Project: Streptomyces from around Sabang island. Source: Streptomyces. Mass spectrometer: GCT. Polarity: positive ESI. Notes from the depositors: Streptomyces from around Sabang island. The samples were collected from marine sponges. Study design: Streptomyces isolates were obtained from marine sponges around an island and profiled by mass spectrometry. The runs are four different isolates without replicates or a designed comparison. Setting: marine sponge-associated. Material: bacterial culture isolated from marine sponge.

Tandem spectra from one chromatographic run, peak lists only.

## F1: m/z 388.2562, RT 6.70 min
peaks = {117.089: 8, 133.084: 26, 282.076: 8, 303.119: 8, 319.118: 8, 325.117: 8, 326.096: 10, 327.200: 19, 330.107: 9, 371.096: 8, 371.230: 100, 372.224: 22, 373.214: 9, 386.186: 8}

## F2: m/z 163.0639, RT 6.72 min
peaks = {99.038: 18, 104.048: 18, 105.068: 100, 117.060: 16, 118.059: 22, 120.051: 20, 137.041: 16}

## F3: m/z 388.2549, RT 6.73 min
peaks = {115.055: 10, 121.068: 8, 133.082: 18, 283.169: 16, 298.088: 9, 319.128: 10, 326.110: 9, 327.198: 28, 330.134: 12, 369.107: 9, 370.109: 9, 371.225: 100, 372.228: 31, 386.145: 12}

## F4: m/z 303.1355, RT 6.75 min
peaks = {103.050: 6, 107.044: 7, 140.048: 4, 261.125: 5, 263.139: 4, 283.106: 100, 284.108: 41, 285.114: 8, 303.132: 38}

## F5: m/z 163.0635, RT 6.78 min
peaks = {103.051: 100, 104.046: 47, 105.072: 99, 118.062: 31, 120.073: 24, 121.084: 36, 150.149: 7, 161.108: 24}

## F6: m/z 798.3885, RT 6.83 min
peaks = {120.078: 10, 261.123: 100, 262.126: 30, 263.127: 4, 521.236: 37, 522.240: 25, 523.240: 5}

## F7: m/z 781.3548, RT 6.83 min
peaks = {120.075: 4, 261.124: 100, 262.128: 24, 263.104: 8, 505.152: 7, 521.231: 10, 522.238: 12}

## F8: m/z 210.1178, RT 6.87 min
peaks = {89.034: 4, 91.049: 100, 92.055: 6, 95.045: 29, 107.050: 17, 108.056: 12, 115.059: 10, 119.046: 52, 136.050: 6, 151.077: 56}

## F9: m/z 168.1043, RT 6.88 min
peaks = {91.049: 60, 109.055: 44, 110.066: 44, 115.055: 100, 116.056: 37, 126.047: 43, 152.996: 45}

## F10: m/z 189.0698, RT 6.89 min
peaks = {89.035: 100, 90.041: 20, 91.053: 17, 94.994: 19, 116.066: 93, 117.052: 42, 118.030: 6, 128.044: 29, 132.040: 13, 171.929: 6, 172.059: 21}

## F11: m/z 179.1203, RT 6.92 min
peaks = {91.049: 14, 93.062: 9, 94.037: 8, 100.072: 5, 103.050: 39, 106.071: 6, 107.056: 9, 120.071: 4, 121.064: 100, 122.080: 15, 135.093: 10}

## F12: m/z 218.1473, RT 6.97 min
peaks = {96.053: 23, 106.045: 7, 107.046: 7, 108.044: 59, 109.047: 22, 115.058: 6, 117.056: 8, 120.055: 6, 123.063: 43, 132.045: 5, 133.049: 18, 135.052: 8, 150.077: 100, 151.080: 6}

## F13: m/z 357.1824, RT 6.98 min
peaks = {132.047: 3, 267.931: 3, 315.110: 10, 316.123: 4, 319.065: 3, 322.104: 3, 337.136: 5, 338.140: 3, 339.135: 9, 340.081: 4, 341.106: 4, 355.079: 4, 355.167: 4, 357.180: 100}

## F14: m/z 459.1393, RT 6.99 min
peaks = {269.022: 28, 270.025: 28, 295.079: 59, 296.114: 44, 321.103: 29, 325.127: 32, 354.129: 37, 356.101: 43, 386.117: 43, 388.120: 32, 398.124: 44, 399.125: 42, 441.122: 100, 457.172: 59}

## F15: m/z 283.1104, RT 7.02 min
peaks = {96.080: 13, 97.072: 12, 108.040: 42, 113.093: 11, 118.026: 24, 136.036: 33, 140.063: 12, 162.091: 12, 168.102: 14, 198.065: 11, 264.112: 15, 265.110: 19, 267.110: 95, 283.106: 100}

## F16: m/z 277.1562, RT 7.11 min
peaks = {91.049: 16, 92.053: 7, 103.050: 6, 107.048: 100, 108.050: 10, 119.046: 14, 136.075: 20, 146.055: 7}

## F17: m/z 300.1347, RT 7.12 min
peaks = {130.062: 16, 282.120: 33, 283.107: 100, 284.110: 11, 300.133: 19}

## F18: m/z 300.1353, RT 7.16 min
peaks = {103.051: 5, 113.066: 5, 120.076: 7, 130.063: 38, 132.043: 10, 139.083: 4, 140.048: 5, 157.073: 5, 282.121: 82, 283.110: 100, 284.109: 17, 300.132: 37}

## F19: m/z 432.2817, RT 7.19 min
peaks = {120.079: 11, 131.064: 4, 133.081: 13, 277.152: 10, 282.109: 5, 283.175: 6, 300.129: 10, 309.187: 11, 327.195: 10, 371.233: 24, 415.251: 100, 416.256: 21, 417.211: 4, 430.353: 4}

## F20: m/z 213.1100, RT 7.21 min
peaks = {91.051: 4, 115.053: 100, 116.052: 10, 136.072: 4, 140.048: 11, 195.091: 5}

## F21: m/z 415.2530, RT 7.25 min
peaks = {154.081: 61, 157.154: 80, 170.081: 62, 195.089: 54, 266.059: 54, 285.136: 75, 286.118: 51, 297.105: 56, 328.303: 55, 371.094: 89, 378.086: 55, 397.196: 100, 398.097: 57, 399.121: 66}

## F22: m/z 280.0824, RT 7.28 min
peaks = {100.073: 39, 103.048: 84, 104.982: 33, 105.033: 32, 106.074: 42, 108.076: 39, 115.067: 32, 120.040: 43, 130.063: 100, 142.083: 42, 145.103: 33, 146.061: 52, 262.092: 51, 263.082: 52}

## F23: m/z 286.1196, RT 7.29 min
peaks = {94.047: 13, 98.062: 13, 106.062: 18, 116.045: 13, 120.042: 100, 121.035: 21, 122.029: 10, 180.011: 11, 258.090: 17, 266.096: 12, 267.108: 22, 270.104: 10, 273.009: 11, 286.121: 26}

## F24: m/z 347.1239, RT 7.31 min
peaks = {120.071: 19, 121.047: 14, 132.045: 12, 261.116: 17, 270.096: 20, 283.112: 32, 284.101: 18, 301.123: 100, 302.096: 33, 305.169: 14, 311.100: 58, 313.132: 14, 328.125: 15, 329.122: 23}

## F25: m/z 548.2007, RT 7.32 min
peaks = {120.072: 44, 144.082: 23, 261.123: 100, 274.107: 24, 280.077: 31, 287.081: 20, 288.093: 57, 289.102: 52, 298.101: 44, 321.104: 20, 333.052: 39, 413.156: 22, 546.171: 25, 548.194: 29}

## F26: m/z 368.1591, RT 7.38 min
peaks = {109.059: 11, 120.043: 16, 121.044: 13, 149.068: 31, 152.027: 14, 281.111: 100, 282.116: 27, 303.101: 14, 324.106: 14, 348.124: 32, 349.120: 12, 350.143: 13, 352.234: 12, 366.167: 28}

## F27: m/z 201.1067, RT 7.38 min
peaks = {95.018: 18, 101.032: 22, 102.038: 21, 103.037: 22, 104.047: 26, 105.077: 17, 107.068: 19, 115.049: 43, 117.056: 100, 128.059: 23, 140.042: 26, 156.080: 20, 159.098: 22, 161.004: 27}

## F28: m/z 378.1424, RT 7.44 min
peaks = {113.070: 7, 130.058: 7, 282.124: 41, 300.132: 100, 301.134: 33, 378.144: 6}

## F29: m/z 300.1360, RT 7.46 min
peaks = {103.051: 5, 104.047: 5, 113.071: 8, 128.048: 5, 130.064: 44, 131.067: 5, 132.043: 18, 139.085: 5, 157.075: 7, 254.129: 6, 282.122: 100, 283.118: 36, 284.120: 4, 300.133: 45}

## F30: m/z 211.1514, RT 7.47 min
peaks = {98.054: 38, 109.081: 11, 112.029: 5, 113.070: 7, 114.089: 100, 115.068: 6, 125.074: 8, 126.078: 6, 127.082: 7, 138.127: 21, 153.069: 6, 154.073: 15, 155.152: 8, 183.152: 9}

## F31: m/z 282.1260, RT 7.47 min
peaks = {103.045: 21, 104.050: 22, 113.022: 18, 115.052: 35, 121.079: 33, 125.079: 20, 130.061: 87, 157.073: 57, 188.116: 24, 254.135: 36, 262.089: 100, 263.096: 24, 265.108: 39, 280.118: 44}

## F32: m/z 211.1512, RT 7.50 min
peaks = {86.090: 9, 97.054: 10, 98.053: 52, 99.059: 11, 109.082: 9, 110.054: 9, 112.023: 9, 114.089: 100, 127.088: 15, 138.124: 32, 140.045: 9, 154.074: 21, 155.152: 18, 183.149: 14}

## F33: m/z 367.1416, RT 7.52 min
peaks = {98.056: 34, 114.069: 25, 166.068: 34, 281.087: 28, 301.102: 29, 307.119: 29, 320.146: 52, 321.093: 28, 335.102: 44, 348.136: 100, 349.120: 39, 350.138: 37, 365.142: 38, 367.146: 87}

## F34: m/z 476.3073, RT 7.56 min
peaks = {279.081: 13, 282.116: 12, 297.100: 9, 300.136: 45, 301.134: 22, 302.142: 10, 309.180: 11, 371.229: 9, 415.255: 21, 429.167: 12, 441.126: 16, 459.281: 100, 460.279: 15, 474.169: 14}

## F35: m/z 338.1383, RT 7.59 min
peaks = {119.040: 17, 122.095: 15, 126.047: 15, 128.043: 14, 136.058: 61, 137.055: 17, 258.111: 16, 261.126: 100, 262.119: 15, 267.111: 14, 319.123: 26, 321.116: 15, 336.159: 22, 338.143: 67}

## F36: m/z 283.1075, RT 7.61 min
peaks = {91.053: 22, 106.057: 24, 110.062: 32, 116.047: 32, 130.062: 27, 131.067: 24, 132.042: 17, 136.073: 18, 140.073: 26, 141.097: 17, 166.072: 21, 265.200: 21, 267.110: 100, 281.113: 20}

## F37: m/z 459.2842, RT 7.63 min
peaks = {272.108: 36, 288.122: 67, 298.130: 49, 299.093: 41, 321.097: 46, 326.129: 36, 327.107: 82, 365.099: 47, 413.151: 36, 423.186: 42, 424.237: 37, 441.132: 92, 443.193: 55, 457.200: 100}

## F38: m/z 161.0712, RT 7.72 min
peaks = {92.023: 73, 103.054: 55, 103.967: 36, 104.042: 84, 106.079: 91, 107.060: 14, 108.039: 86, 118.048: 86, 120.038: 100, 132.072: 86, 132.992: 16, 143.057: 61}

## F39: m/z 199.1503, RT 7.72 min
peaks = {82.095: 21, 91.049: 16, 92.046: 38, 97.044: 22, 98.020: 17, 100.074: 48, 104.044: 16, 107.065: 22, 111.084: 33, 112.136: 21, 117.054: 20, 122.084: 20, 126.126: 100, 133.053: 18}

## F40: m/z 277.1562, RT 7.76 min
peaks = {91.050: 15, 92.048: 5, 103.047: 5, 104.048: 4, 107.048: 100, 108.058: 4, 113.032: 7, 114.042: 9, 119.040: 5, 136.077: 13, 277.152: 25}

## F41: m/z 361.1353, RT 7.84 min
peaks = {255.109: 19, 271.085: 23, 273.120: 87, 274.129: 21, 283.102: 52, 297.113: 12, 301.114: 100, 302.114: 17, 315.117: 29, 325.105: 20, 333.142: 63, 343.116: 46, 344.118: 15, 345.131: 12}

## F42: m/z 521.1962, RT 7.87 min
peaks = {296.083: 10, 308.105: 12, 311.096: 100, 312.113: 41, 314.116: 14, 327.103: 14, 329.077: 50, 330.073: 14, 352.096: 16, 493.202: 46, 494.212: 14, 505.201: 11, 516.233: 15, 521.196: 15}

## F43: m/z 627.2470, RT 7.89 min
peaks = {283.073: 25, 300.129: 68, 301.080: 22, 311.100: 39, 347.059: 20, 365.116: 18, 372.111: 100, 373.120: 38, 413.143: 35, 415.119: 24, 417.113: 82, 418.108: 42, 492.203: 31, 493.211: 31}

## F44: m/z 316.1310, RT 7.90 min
peaks = {103.051: 7, 118.063: 8, 120.040: 15, 125.069: 100, 128.052: 8, 132.040: 16, 146.051: 9, 270.123: 23, 271.111: 10, 283.107: 10, 288.140: 10, 298.118: 50, 299.114: 9, 300.108: 14}

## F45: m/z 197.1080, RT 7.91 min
peaks = {93.063: 28, 95.071: 30, 102.046: 23, 107.053: 47, 108.043: 37, 115.050: 27, 116.048: 25, 122.072: 49, 153.106: 31, 154.065: 100, 156.995: 27, 175.081: 26, 181.083: 63, 182.104: 26}

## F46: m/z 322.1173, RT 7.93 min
peaks = {95.030: 6, 103.050: 7, 107.105: 8, 108.052: 7, 258.078: 15, 266.117: 7, 276.145: 11, 278.143: 7, 302.155: 10, 304.174: 10, 305.099: 7, 306.136: 11, 320.111: 11, 322.114: 100}

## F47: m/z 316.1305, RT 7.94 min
peaks = {103.053: 6, 118.063: 15, 120.040: 14, 125.069: 100, 126.070: 6, 132.040: 17, 153.073: 6, 195.081: 5, 270.121: 17, 288.133: 10, 298.118: 41, 299.119: 15, 300.113: 8, 316.126: 14}

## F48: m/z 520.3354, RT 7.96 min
peaks = {91.054: 9, 121.058: 9, 133.086: 18, 283.050: 10, 299.105: 7, 307.110: 8, 311.101: 14, 371.221: 12, 390.188: 11, 459.279: 10, 501.148: 8, 503.304: 100, 504.280: 15, 518.162: 16}

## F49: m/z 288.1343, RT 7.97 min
peaks = {98.059: 100, 108.055: 28, 114.084: 35, 120.039: 43, 125.070: 40, 138.120: 42, 144.049: 33, 154.118: 30, 183.147: 47, 211.142: 58, 255.102: 31, 267.094: 29, 268.110: 68, 272.147: 53}

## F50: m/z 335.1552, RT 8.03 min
peaks = {115.056: 38, 121.073: 39, 130.066: 48, 154.043: 25, 272.087: 28, 289.079: 38, 299.112: 59, 300.172: 55, 315.131: 31, 317.104: 70, 318.194: 46, 319.102: 28, 324.076: 24, 333.150: 100}

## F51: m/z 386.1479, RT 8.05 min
peaks = {91.049: 100, 92.051: 18, 114.088: 15, 120.061: 16, 136.061: 82, 137.061: 15, 271.100: 12, 272.104: 14, 295.153: 15, 312.130: 19, 313.137: 12, 368.151: 10, 369.172: 10, 384.178: 17}

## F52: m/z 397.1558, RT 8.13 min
peaks = {130.066: 16, 278.067: 20, 282.133: 17, 283.065: 76, 319.111: 16, 346.097: 19, 347.118: 32, 348.134: 18, 352.142: 20, 359.139: 18, 378.140: 16, 379.168: 26, 380.171: 16, 397.160: 100}

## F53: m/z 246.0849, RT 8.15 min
peaks = {91.049: 16, 103.054: 18, 105.034: 23, 107.044: 17, 115.057: 34, 116.055: 34, 117.057: 30, 118.067: 15, 127.051: 27, 128.057: 100, 129.063: 27, 153.064: 17, 154.060: 17, 156.074: 33}

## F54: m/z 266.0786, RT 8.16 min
peaks = {102.047: 65, 107.083: 58, 111.109: 46, 112.051: 50, 115.049: 54, 116.039: 49, 122.054: 33, 123.062: 41, 132.037: 41, 141.034: 36, 143.067: 38, 145.068: 31, 168.070: 33, 264.116: 100}

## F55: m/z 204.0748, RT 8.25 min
peaks = {93.052: 45, 103.050: 88, 104.045: 87, 105.074: 19, 106.075: 27, 115.053: 100, 116.061: 44, 117.058: 76, 118.062: 22, 125.071: 27, 128.048: 20, 130.096: 22, 132.105: 19, 158.056: 20}

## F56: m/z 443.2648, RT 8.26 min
peaks = {103.053: 22, 233.122: 56, 251.130: 27, 273.094: 15, 274.145: 100, 275.154: 26, 289.084: 20, 310.084: 17, 397.106: 15, 410.154: 20, 411.102: 15, 425.128: 21, 426.175: 23, 428.207: 15}

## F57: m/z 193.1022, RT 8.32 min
peaks = {89.033: 32, 91.056: 38, 102.049: 22, 103.052: 61, 104.043: 53, 105.059: 34, 107.058: 43, 108.078: 27, 109.084: 30, 120.078: 100, 121.069: 74, 122.091: 23, 150.107: 32, 153.092: 27}

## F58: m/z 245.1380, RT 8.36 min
peaks = {91.050: 5, 97.040: 4, 98.055: 17, 103.051: 54, 104.055: 7, 105.069: 5, 112.027: 5, 120.079: 100, 121.081: 11, 125.070: 5, 153.066: 4, 154.075: 14}

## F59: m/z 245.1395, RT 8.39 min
peaks = {91.050: 7, 98.054: 16, 103.052: 65, 104.055: 9, 105.066: 7, 112.025: 6, 115.053: 4, 117.054: 5, 120.079: 100, 121.082: 11, 125.068: 7, 137.069: 5, 153.065: 6, 154.073: 16}

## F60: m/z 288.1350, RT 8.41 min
peaks = {98.051: 5, 118.066: 9, 120.043: 14, 125.069: 100, 126.076: 8, 132.042: 16, 153.068: 6, 195.081: 8}
